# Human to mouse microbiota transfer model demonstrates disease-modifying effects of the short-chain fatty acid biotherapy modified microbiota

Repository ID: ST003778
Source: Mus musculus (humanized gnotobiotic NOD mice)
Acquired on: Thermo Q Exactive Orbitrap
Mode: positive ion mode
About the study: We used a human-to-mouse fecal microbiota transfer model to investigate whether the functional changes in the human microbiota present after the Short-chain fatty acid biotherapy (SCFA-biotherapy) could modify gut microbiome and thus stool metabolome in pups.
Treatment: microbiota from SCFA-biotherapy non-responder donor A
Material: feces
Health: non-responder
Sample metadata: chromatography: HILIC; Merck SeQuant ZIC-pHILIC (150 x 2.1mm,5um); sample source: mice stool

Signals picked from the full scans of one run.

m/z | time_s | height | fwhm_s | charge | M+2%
224.059 | 481 | 5.8e6 | 20 | - | -
414.140 | 481 | 2.7e6 | 26 | - | -
261.145 | 481 | 1.5e6 | 29 | - | -
401.287 | 481 | 1.3e6 | 46 | - | -
183.077 | 481 | 1.1e6 | 25 | - | -
334.144 | 481 | 1.1e6 | 5 | - | -
237.087 | 482 | 5.2e6 | 26 | - | -
194.118 | 482 | 4.2e6 | 21 | - | -
291.134 | 482 | 3.2e6 | 18 | - | -
189.088 | 482 | 2.9e6 | 13 | - | -
298.142 | 482 | 2.0e6 | 18 | - | -
246.087 | 482 | 1.9e6 | 16 | - | -
201.087 | 482 | 1.7e6 | 54 | - | -
408.214 | 482 | 1.5e6 | 34 | - | -
347.124 | 482 | 1.3e6 | 18 | - | -
367.186 | 482 | 1.2e6 | 7 | - | -
397.113 | 483 | 3.7e6 | 48 | 1 | -
318.155 | 483 | 2.7e6 | 24 | - | -
318.097 | 483 | 2.7e6 | 19 | - | -
189.096 | 483 | 1.2e6 | 31 | - | -
418.161 | 484 | 4.0e6 | 14 | - | -
268.104 | 484 | 3.9e6 | 14 | - | -
315.155 | 484 | 3.5e6 | 53 | - | -
356.133 | 484 | 2.1e6 | 96 | - | -
125.071 | 484 | 1.5e6 | 21 | - | -
154.061 | 484 | 1.3e6 | 17 | - | -
468.187 | 484 | 1.1e6 | 5 | - | -
214.071 | 485 | 2.7e6 | 34 | - | -
233.102 | 485 | 2.6e6 | 29 | - | -
128.050 | 485 | 1.8e6 | 14 | - | -
192.085 | 485 | 1.7e6 | 16 | - | -
639.323 | 485 | 1.4e6 | 25 | - | -
340.158 | 485 | 1.3e6 | 24 | - | -
260.161 | 486 | 5.0e6 | 54 | - | -
216.087 | 486 | 4.9e6 | 36 | - | -
306.156 | 486 | 2.3e6 | 35 | - | -
208.108 | 486 | 1.7e6 | 20 | - | -
409.168 | 486 | 1.2e6 | 11 | - | -
322.213 | 486 | 1.2e6 | 20 | - | -
229.144 | 486 | 1.1e6 | 7 | - | -
164.107 | 486 | 4.3e6 | 15 | - | -
261.097 | 486 | 1.8e6 | 27 | - | -
298.165 | 486 | 1.5e6 | 48 | - | -
176.071 | 486 | 1.1e6 | 10 | - | -
209.093 | 487 | 1.8e6 | 55 | - | -
334.148 | 487 | 1.1e6 | 5 | - | -
270.154 | 487 | 1.1e6 | 12 | - | -
342.119 | 488 | 2.2e6 | 60 | - | -
221.095 | 488 | 2.0e6 | 40 | - | -
312.159 | 488 | 1.1e6 | 13 | - | -
228.123 | 489 | 5.6e6 | 31 | - | -
377.145 | 489 | 2.4e6 | 15 | - | -
346.177 | 489 | 1.7e6 | 14 | - | -
367.161 | 489 | 1.5e6 | 12 | - | -
397.163 | 489 | 1.5e6 | 12 | - | -
257.102 | 490 | 2.2e6 | 17 | - | -
187.072 | 490 | 1.5e6 | 17 | - | -
314.141 | 490 | 1.2e6 | 35 | - | -
299.160 | 490 | 1.2e6 | 22 | - | -
228.135 | 491 | 3.0e6 | 13 | - | -
168.066 | 491 | 2.7e6 | 24 | - | -
350.143 | 491 | 1.4e6 | 30 | - | -
395.202 | 491 | 1.2e6 | 41 | - | -
150.055 | 491 | 1.1e6 | 11 | - | -
205.119 | 491 | 1.1e6 | 14 | - | -
449.192 | 492 | 1.2e6 | 9 | - | -
194.045 | 492 | 1.1e6 | 6 | - | -
313.119 | 493 | 5.1e6 | 14 | - | -
224.140 | 493 | 4.3e6 | 30 | - | -
241.118 | 493 | 4.1e6 | 41 | - | -
217.119 | 493 | 2.8e6 | 36 | - | -
264.086 | 493 | 2.3e6 | 18 | - | -
259.075 | 493 | 2.2e6 | 25 | - | -
260.078 | 493 | 2.0e6 | 12 | - | -
304.166 | 493 | 1.8e6 | 12 | - | -
168.102 | 494 | 1.8e6 | 15 | - | -
330.168 | 494 | 1.8e6 | 15 | - | -
204.066 | 494 | 1.5e6 | 17 | - | -
373.233 | 494 | 1.3e6 | 34 | - | -
259.129 | 495 | 4.1e6 | 19 | - | -
344.133 | 495 | 3.2e6 | 35 | - | -
133.097 | 495 | 1.4e6 | 10 | - | -
167.082 | 495 | 1.4e6 | 29 | - | -
254.114 | 496 | 1.7e6 | 22 | - | -
406.170 | 496 | 1.3e6 | 30 | - | -
376.160 | 496 | 1.3e6 | 12 | - | -
322.177 | 496 | 5.3e6 | 22 | 1 | -
267.098 | 496 | 2.7e6 | 27 | - | -
407.265 | 496 | 1.8e6 | 26 | - | -
301.176 | 496 | 1.7e6 | 53 | - | -
335.124 | 496 | 1.6e6 | 62 | - | -
453.195 | 496 | 1.4e6 | 44 | - | -
159.066 | 496 | 1.4e6 | 13 | - | -
217.108 | 496 | 1.3e6 | 52 | - | -
208.063 | 496 | 1.1e6 | 11 | - | -
264.145 | 497 | 2.1e6 | 24 | - | -
273.109 | 497 | 1.6e6 | 27 | - | -
341.135 | 497 | 1.4e6 | 44 | - | -
378.170 | 497 | 1.3e6 | 10 | - | -
274.108 | 497 | 1.2e6 | 19 | - | -
380.193 | 498 | 1.8e6 | 19 | - | -
331.130 | 498 | 1.7e6 | 52 | - | -
423.177 | 498 | 1.6e6 | 87 | - | -
331.166 | 498 | 1.4e6 | 18 | - | -
317.136 | 498 | 1.1e6 | 20 | - | -
369.141 | 498 | 1.1e6 | 21 | - | -
352.200 | 499 | 3.5e6 | 18 | - | -
307.202 | 499 | 1.7e6 | 30 | - | -
280.140 | 500 | 2.4e6 | 59 | - | -
182.118 | 500 | 2.4e6 | 14 | - | -
187.061 | 500 | 1.4e6 | 28 | - | -
176.129 | 500 | 1.1e6 | 11 | - | -
417.271 | 500 | 1.1e6 | 5 | - | -
319.202 | 501 | 1.9e6 | 15 | - | -
151.039 | 501 | 1.7e6 | 22 | - | -
218.093 | 502 | 2.6e6 | 18 | - | -
200.103 | 502 | 2.5e6 | 18 | - | -
294.119 | 502 | 2.3e6 | 30 | - | -
402.176 | 502 | 1.4e6 | 18 | - | -
418.170 | 502 | 1.2e6 | 21 | - | -
143.082 | 502 | 1.2e6 | 20 | - | -
220.061 | 502 | 1.2e6 | 21 | - | -
245.123 | 502 | 1.1e6 | 11 | - | -
376.160 | 503 | 1.3e6 | 4 | - | -
364.159 | 503 | 1.3e6 | 35 | - | -
291.134 | 503 | 1.2e6 | 6 | - | -
505.295 | 504 | 3.3e6 | 29 | 1 | -
222.098 | 504 | 2.7e6 | 19 | - | -
316.153 | 504 | 1.7e6 | 36 | - | -
144.982 | 504 | 1.2e6 | 58 | - | -
318.118 | 505 | 1.3e6 | 83 | - | -
284.112 | 506 | 4.8e6 | 74 | - | -
178.108 | 506 | 4.5e6 | 15 | - | -
276.145 | 506 | 4.5e6 | 50 | - | -
209.056 | 506 | 3.8e6 | 14 | - | -
282.120 | 506 | 3.1e6 | 17 | - | -
308.135 | 506 | 2.5e6 | 48 | - | -
357.166 | 506 | 1.8e6 | 77 | - | -
238.082 | 506 | 1.4e6 | 15 | - | -
319.149 | 506 | 1.3e6 | 23 | - | -
268.154 | 506 | 2.8e6 | 17 | - | -
274.141 | 506 | 2.1e6 | 18 | - | -
272.085 | 506 | 1.2e6 | 11 | - | -
243.098 | 506 | 1.1e6 | 15 | - | -
365.136 | 507 | 1.2e6 | 24 | - | -
157.086 | 508 | 1.9e6 | 29 | - | -
177.076 | 508 | 1.5e6 | 13 | - | -
112.076 | 508 | 1.2e6 | 22 | - | -
336.157 | 509 | 2.8e6 | 23 | - | -
278.161 | 509 | 2.6e6 | 44 | - | -
287.160 | 509 | 2.2e6 | 70 | - | -
195.086 | 509 | 1.6e6 | 27 | - | -
131.071 | 509 | 1.4e6 | 27 | - | -
306.098 | 509 | 1.3e6 | 14 | - | -
302.160 | 509 | 1.2e6 | 24 | - | -
429.166 | 510 | 1.5e6 | 21 | - | -
248.149 | 510 | 1.3e6 | 11 | - | -
433.134 | 510 | 1.2e6 | 21 | - | -
152.071 | 511 | 5.4e6 | 15 | - | -
265.118 | 511 | 3.7e6 | 81 | - | -
258.109 | 511 | 3.5e6 | 15 | - | -
373.281 | 511 | 3.2e6 | 47 | - | -
401.115 | 511 | 2.6e6 | 12 | - | -
424.210 | 511 | 1.2e6 | 9 | - | -
322.213 | 511 | 1.2e6 | 18 | - | -
243.087 | 512 | 4.9e6 | 33 | - | -
166.050 | 512 | 2.0e6 | 11 | - | -
256.064 | 512 | 1.6e6 | 38 | - | -
308.162 | 513 | 2.6e6 | 19 | - | -
250.119 | 513 | 1.5e6 | 51 | - | -
207.066 | 513 | 1.2e6 | 18 | - | -
348.145 | 513 | 1.1e6 | 13 | - | -
383.147 | 513 | 1.1e6 | 10 | - | -
250.093 | 514 | 3.0e6 | 16 | - | -
302.137 | 514 | 1.4e6 | 63 | - | -
291.108 | 514 | 1.3e6 | 24 | - | -
343.103 | 514 | 1.2e6 | 34 | - | -
118.086 | 514 | 1.2e6 | 48 | - | -
255.097 | 514 | 1.2e6 | 28 | - | -
337.212 | 515 | 1.5e6 | 22 | - | -
201.124 | 515 | 1.2e6 | 16 | - | -
236.128 | 516 | 3.2e6 | 54 | - | -
245.059 | 516 | 1.6e6 | 19 | - | -
346.223 | 516 | 1.4e6 | 9 | - | -
441.187 | 516 | 1.2e6 | 26 | - | -
184.097 | 516 | 4.7e6 | 24 | - | -
366.154 | 516 | 3.4e6 | 16 | - | -
271.099 | 516 | 1.6e6 | 23 | - | -
219.098 | 516 | 1.6e6 | 42 | - | -
129.055 | 516 | 1.4e6 | 44 | - | -
309.108 | 516 | 1.3e6 | 9 | - | -
397.162 | 516 | 1.2e6 | 4 | - | -
268.130 | 517 | 3.8e6 | 15 | - | -
298.148 | 517 | 3.5e6 | 53 | - | -
289.118 | 517 | 3.0e6 | 23 | - | -
237.123 | 517 | 2.4e6 | 19 | - | -
367.152 | 517 | 1.5e6 | 16 | - | -
284.162 | 517 | 1.4e6 | 26 | - | -
134.081 | 518 | 5.4e6 | 18 | - | -
324.158 | 518 | 3.0e6 | 47 | - | -
